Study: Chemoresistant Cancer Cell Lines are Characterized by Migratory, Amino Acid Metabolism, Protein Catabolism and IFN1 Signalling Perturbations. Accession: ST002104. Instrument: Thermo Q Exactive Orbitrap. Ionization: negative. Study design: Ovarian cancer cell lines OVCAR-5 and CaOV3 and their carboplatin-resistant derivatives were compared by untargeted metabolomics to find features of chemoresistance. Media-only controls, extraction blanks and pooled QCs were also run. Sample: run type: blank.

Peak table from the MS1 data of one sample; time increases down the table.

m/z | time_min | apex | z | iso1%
212.7895 | 13.41 | 1.8e5 | - | -
129.0191 | 13.43 | 2.5e5 | - | -
268.8716 | 13.43 | 1.7e5 | - | -
222.9148 | 13.44 | 1.2e5 | - | -
749.7579 | 13.46 | 2.0e5 | - | -
177.0918 | 13.46 | 1.7e5 | - | -
134.8758 | 13.47 | 2.9e5 | - | -
760.7503 | 13.47 | 1.7e5 | - | -
134.8799 | 13.49 | 2.2e5 | - | -
478.6235 | 13.49 | 1.7e5 | - | -
105.9389 | 13.49 | 1.6e5 | - | -
220.9018 | 13.50 | 4.3e5 | - | -
218.8278 | 13.50 | 4.3e5 | - | -
143.0346 | 13.50 | 1.4e5 | - | -
290.8696 | 13.50 | 1.2e5 | - | -
223.8096 | 13.52 | 2.4e5 | - | -
123.8979 | 13.52 | 1.5e5 | - | -
100.9939 | 13.53 | 1.5e5 | - | -
844.7253 | 13.55 | 2.4e5 | - | -
294.7304 | 13.55 | 1.8e5 | - | -
134.8545 | 13.56 | 2.8e5 | - | -
440.8104 | 13.56 | 1.9e5 | - | -
368.8830 | 13.56 | 1.9e5 | - | -
202.1529 | 13.56 | 1.4e5 | - | -
178.8149 | 13.61 | 4.2e5 | - | -
249.7815 | 13.61 | 3.3e5 | - | -
116.9282 | 13.61 | 1.4e5 | - | -
165.0189 | 13.61 | 1.2e5 | - | -
308.8641 | 13.62 | 3.6e5 | - | -
392.6631 | 13.64 | 2.3e5 | - | -
307.7608 | 13.64 | 2.0e5 | - | -
180.8127 | 13.65 | 3.7e5 | - | -
288.8703 | 13.65 | 2.0e5 | - | -
334.9186 | 13.67 | 4.7e5 | - | -
334.9261 | 13.67 | 2.2e5 | - | -
124.9052 | 13.67 | 2.1e5 | - | -
780.7563 | 13.67 | 1.9e5 | - | -
157.1231 | 13.67 | 1.9e5 | - | -
314.8730 | 13.68 | 2.9e5 | - | -
222.8986 | 13.68 | 2.0e5 | - | -
